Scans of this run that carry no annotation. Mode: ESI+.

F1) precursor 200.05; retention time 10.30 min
56.965	956
69.070	107
71.952	52
98.987	74
116.997	388
135.008	999
153.018	97
158.023	104
159.019	50
177.029	313

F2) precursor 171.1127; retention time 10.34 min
55.054	38
57.058	97
72.045	85
84.081	85
89.071	45
108.081	128
125.108	999
171.114	846

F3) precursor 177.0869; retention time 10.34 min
70.065	488
71.049	999
88.076	46
114.055	50
117.055	36
131.082	161
134.082	77
160.060	32

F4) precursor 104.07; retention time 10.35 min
58.066	999
63.044	167
86.060	85
104.070	274

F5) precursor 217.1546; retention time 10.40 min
56.050	33
67.054	81
70.065	71
84.081	830
86.096	32
130.087	115
130.123	75
175.143	69
199.145	27
217.154	999

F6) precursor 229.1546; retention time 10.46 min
58.066	103
60.081	51
68.050	39
70.065	889
96.081	69
114.055	45
114.091	29
132.065	42
142.087	279
229.153	999

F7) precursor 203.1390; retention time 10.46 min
58.066	77
72.044	84
84.081	111
98.060	53
100.075	999
112.112	111
126.091	95
129.139	79
162.076	65
203.138	386

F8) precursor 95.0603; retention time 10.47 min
53.998	917
54.034	626
68.050	145
95.060	999

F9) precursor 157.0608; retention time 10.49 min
81.045	37
82.053	408
83.060	326
111.055	999
157.061	318

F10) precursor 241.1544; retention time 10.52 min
58.065	304
70.065	56
84.081	140
98.096	13
125.106	10
128.107	33
196.096	40
241.153	999

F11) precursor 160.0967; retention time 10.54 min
58.065	129
70.065	17
88.075	212
100.075	12
102.055	21
114.091	7
160.097	999

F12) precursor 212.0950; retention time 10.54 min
53.002	17
58.065	141
59.049	23
70.065	6
72.081	88
88.075	30
90.092	74
123.011	111
168.068	36
212.096	999

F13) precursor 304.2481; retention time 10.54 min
53.002	50
55.054	111
69.070	735
111.116	999
199.169	109

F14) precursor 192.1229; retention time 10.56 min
58.065	82
59.049	89
60.081	182
69.033	45
86.060	319
102.091	158
115.039	120
133.049	114
147.053	40
192.123	999

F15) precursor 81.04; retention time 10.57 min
53.998	339
54.034	999

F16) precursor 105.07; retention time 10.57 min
58.066	366
59.069	999

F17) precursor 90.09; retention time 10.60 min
57.057	30
70.065	113
72.081	999
90.091	532

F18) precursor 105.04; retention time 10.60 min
58.066	333
59.069	999

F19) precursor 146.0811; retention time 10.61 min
67.042	39
72.081	30
82.065	776
100.075	999
146.080	453

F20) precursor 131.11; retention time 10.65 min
60.056	422
61.053	103
62.929	999
71.061	279
72.064	363
89.090	108
89.940	179
107.950	892
121.967	260
131.112	210

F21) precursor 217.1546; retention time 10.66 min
56.050	59
58.066	40
67.055	84
84.081	999
85.065	53
86.096	44
130.087	105
130.123	70
175.145	96
217.153	992

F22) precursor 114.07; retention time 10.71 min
69.033	230
86.060	664
86.071	999

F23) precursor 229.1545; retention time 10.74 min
58.065	100
60.081	68
68.050	35
70.065	859
96.081	78
114.055	41
142.086	294
229.153	999

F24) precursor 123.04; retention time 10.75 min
57.958	32
64.927	32
69.053	59
95.060	179
96.058	140
96.064	999
100.024	40
118.035	66

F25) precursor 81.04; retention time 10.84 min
53.998	329
54.034	999

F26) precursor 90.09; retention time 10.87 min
70.065	115
72.081	999
90.091	497

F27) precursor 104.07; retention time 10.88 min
57.034	60
58.065	999
86.060	118
104.070	234

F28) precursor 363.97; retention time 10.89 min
62.929	190
64.927	223
95.060	691
177.998	165
189.882	930
266.931	255
295.931	275
322.943	187
340.957	999
363.969	160

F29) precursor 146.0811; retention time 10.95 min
62.929	46
67.042	38
72.080	34
82.065	799
100.076	999
146.080	408

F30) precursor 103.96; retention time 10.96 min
57.034	228
58.065	999
86.060	270

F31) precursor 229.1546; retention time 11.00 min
58.065	95
60.081	59
68.049	39
70.065	872
96.081	61
114.055	56
142.087	285
229.153	999

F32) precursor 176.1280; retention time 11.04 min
55.054	487
58.065	258
70.065	336
87.044	135
98.060	266
101.060	332
112.112	492
140.108	590
158.117	294
176.127	999

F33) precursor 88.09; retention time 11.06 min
70.065	336
71.061	999
88.087	693

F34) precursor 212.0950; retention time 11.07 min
53.002	26
58.065	155
59.049	26
70.065	8
72.081	119
88.075	38
90.091	72
123.011	129
168.068	41
212.096	999

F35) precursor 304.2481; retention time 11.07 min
53.003	50
55.054	94
69.070	707
83.085	33
111.116	999
199.168	120

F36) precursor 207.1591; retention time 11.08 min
55.054	179
57.070	249
89.060	999
101.096	184
124.088	40
133.086	197
148.087	41
151.096	73
165.113	83
166.073	130

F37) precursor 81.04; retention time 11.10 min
53.998	235
54.034	999

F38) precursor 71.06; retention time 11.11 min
53.682	28
55.029	163
56.037	150
71.061	999

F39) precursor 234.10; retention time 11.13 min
62.929	382
169.871	49
187.883	999
210.900	455

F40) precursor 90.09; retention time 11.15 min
57.057	34
70.065	108
72.081	999
90.091	529

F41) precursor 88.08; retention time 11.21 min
70.065	146
71.061	999

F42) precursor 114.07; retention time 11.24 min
72.044	183
86.060	277
86.071	999
104.081	187

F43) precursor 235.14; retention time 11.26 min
62.929	439
169.874	34
187.883	999
188.886	181
210.900	263
211.902	271

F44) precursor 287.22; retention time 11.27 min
53.003	78
55.055	162
69.070	911
111.116	999

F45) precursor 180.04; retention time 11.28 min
56.965	999
97.991	84
105.033	75
116.002	150
134.012	47

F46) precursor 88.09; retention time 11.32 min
70.065	92
71.060	999
88.087	620

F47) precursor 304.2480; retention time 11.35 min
53.002	59
55.054	139
69.070	913
83.085	34
111.116	999
199.168	118

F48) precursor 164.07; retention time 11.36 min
82.014	49
100.024	999
118.035	633
119.017	54
123.041	135
141.051	88

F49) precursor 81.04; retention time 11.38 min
53.998	417
54.034	999
70.889	36

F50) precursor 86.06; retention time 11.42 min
69.028	467
69.044	346
83.047	281
86.060	999

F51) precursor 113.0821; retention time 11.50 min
68.024	999
71.061	527
95.060	82
96.056	149
96.064	65
113.082	855

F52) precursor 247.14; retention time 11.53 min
60.056	92
70.065	688
71.049	38
115.087	36
116.070	159
124.087	117
175.119	168
187.106	82
188.091	232
247.141	999

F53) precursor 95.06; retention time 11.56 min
53.998	999
54.034	502
68.050	199
95.060	927

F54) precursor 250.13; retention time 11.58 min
69.034	45
70.065	84
81.034	338
83.049	51
87.044	90
98.060	244
160.967	84
178.086	44
196.096	48
232.119	999

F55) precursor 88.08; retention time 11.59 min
70.065	44
71.061	999

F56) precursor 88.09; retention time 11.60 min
70.065	46
71.061	999
88.087	657

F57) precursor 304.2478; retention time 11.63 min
53.002	63
55.054	121
69.070	867
83.085	33
111.116	999
199.168	114

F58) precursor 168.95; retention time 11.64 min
62.982	79
95.061	40
97.077	36
100.075	824
123.055	278
128.953	999
133.153	33

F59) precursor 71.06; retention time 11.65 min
55.030	136
56.037	121
66.417	18
71.061	999

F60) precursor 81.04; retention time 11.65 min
53.998	319
54.034	999
66.025	36

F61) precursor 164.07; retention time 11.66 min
82.014	49
100.024	999
118.035	727
118.086	35
123.041	172
141.051	58

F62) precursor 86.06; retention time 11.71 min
59.065	340
68.049	413
69.022	587
69.027	999

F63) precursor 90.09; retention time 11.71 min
70.065	126
72.080	999
73.084	33
90.091	468

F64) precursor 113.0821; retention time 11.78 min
68.024	999
71.061	505
96.056	181
113.082	977

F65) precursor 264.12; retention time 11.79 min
90.055	440
132.077	999
264.120	476

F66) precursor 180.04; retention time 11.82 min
56.965	999
97.991	107
116.002	143

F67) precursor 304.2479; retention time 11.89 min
53.002	48
55.054	129
69.070	868
111.116	999
199.169	121

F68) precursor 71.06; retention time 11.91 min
51.490	13
55.029	117
56.037	134
56.530	15
59.214	16
64.908	16
66.580	15
71.061	999

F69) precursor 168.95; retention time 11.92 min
62.982	52
95.060	43
100.075	517
123.055	111
128.953	999

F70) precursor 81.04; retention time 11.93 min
51.920	41
53.998	400
54.034	999
57.023	38
64.043	38

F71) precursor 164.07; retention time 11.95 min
82.014	44
100.024	999
118.035	745
123.040	154
141.051	45

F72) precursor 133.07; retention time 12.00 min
64.927	400
90.055	527
91.058	999
91.938	65
109.949	353
123.965	92

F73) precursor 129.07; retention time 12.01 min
56.050	111
83.061	999

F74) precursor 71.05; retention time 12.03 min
50.895	99
51.949	96
55.029	999
56.037	835
58.542	111
58.956	104
68.141	106

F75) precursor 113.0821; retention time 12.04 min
68.024	999
71.061	540
96.056	181
96.064	32
113.082	838

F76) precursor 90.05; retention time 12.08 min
70.065	115
72.081	999

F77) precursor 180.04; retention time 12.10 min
56.965	999
97.991	111
105.033	63
116.001	182
134.012	32

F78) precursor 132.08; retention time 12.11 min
60.056	71
90.055	218
129.066	44
130.109	999
132.077	299

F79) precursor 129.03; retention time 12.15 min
56.050	118
83.060	999

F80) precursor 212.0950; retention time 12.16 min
53.002	8
58.065	142
59.050	26
72.081	118
88.075	33
90.092	68
123.011	120
141.021	8
168.068	45
212.096	999

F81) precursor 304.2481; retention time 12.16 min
53.002	50
55.054	118
69.070	849
71.049	31
83.085	39
111.116	999
199.169	110

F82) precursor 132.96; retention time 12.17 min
64.927	86
90.055	549
91.058	999
109.948	64

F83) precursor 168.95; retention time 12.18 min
62.982	101
100.075	508
123.055	129
128.953	999

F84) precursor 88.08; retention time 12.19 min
70.065	38
71.061	999

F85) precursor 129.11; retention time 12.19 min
56.050	128
83.060	999

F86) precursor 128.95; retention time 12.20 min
56.050	126
83.061	999

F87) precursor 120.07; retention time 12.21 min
56.050	727
74.060	999
102.055	184
113.104	43

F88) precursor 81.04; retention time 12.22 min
53.998	205
54.034	999
78.995	33

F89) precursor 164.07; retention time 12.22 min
82.014	43
100.024	999
118.035	792
123.040	185
141.051	56

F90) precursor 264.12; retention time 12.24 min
73.028	32
90.055	461
132.077	999
264.120	567

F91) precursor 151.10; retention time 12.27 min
64.927	489
89.060	106
97.131	72
127.996	999

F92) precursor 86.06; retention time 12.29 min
69.022	210
69.027	512
69.070	376
72.964	304
86.060	999

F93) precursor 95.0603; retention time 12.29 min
53.998	999
54.034	612
68.050	140
95.060	821

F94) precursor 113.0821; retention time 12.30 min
68.024	999
70.040	38
71.061	495
95.060	69
96.056	175
113.082	868

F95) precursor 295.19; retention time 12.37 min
60.056	250
71.061	198
85.051	77
85.093	31
88.086	41
128.953	74
130.109	999

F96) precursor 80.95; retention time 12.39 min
53.998	260
54.034	999
80.948	86

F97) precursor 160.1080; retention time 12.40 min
55.054	395
56.050	97
59.049	76
60.056	134
82.065	92
83.049	75
100.076	507
101.060	459
118.086	63
160.108	999

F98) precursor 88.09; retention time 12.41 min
70.065	63
71.061	999
88.087	616

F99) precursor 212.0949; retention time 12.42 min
53.002	17
58.065	167
59.049	21
72.081	108
88.076	37
90.092	85
123.011	118
141.021	8
168.068	54
212.096	999

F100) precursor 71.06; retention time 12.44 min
55.030	138
56.037	103
60.056	442
61.375	15
62.037	15
62.057	14
71.061	999

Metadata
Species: Homo sapiens
Instrument: Q Exactive
Preparation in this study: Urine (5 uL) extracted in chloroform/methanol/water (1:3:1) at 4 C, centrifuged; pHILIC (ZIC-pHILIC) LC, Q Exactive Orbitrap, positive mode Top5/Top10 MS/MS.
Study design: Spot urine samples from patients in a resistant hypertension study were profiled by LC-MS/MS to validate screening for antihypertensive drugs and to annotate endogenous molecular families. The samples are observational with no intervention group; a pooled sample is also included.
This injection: smoking: NonSmoker; extract: chloroform/methanol/water (1:3:1); clinical group: resistant hypertension patients; material: urine; method: pHILIC, Q Exactive, positive mode MS/MS
Dataset: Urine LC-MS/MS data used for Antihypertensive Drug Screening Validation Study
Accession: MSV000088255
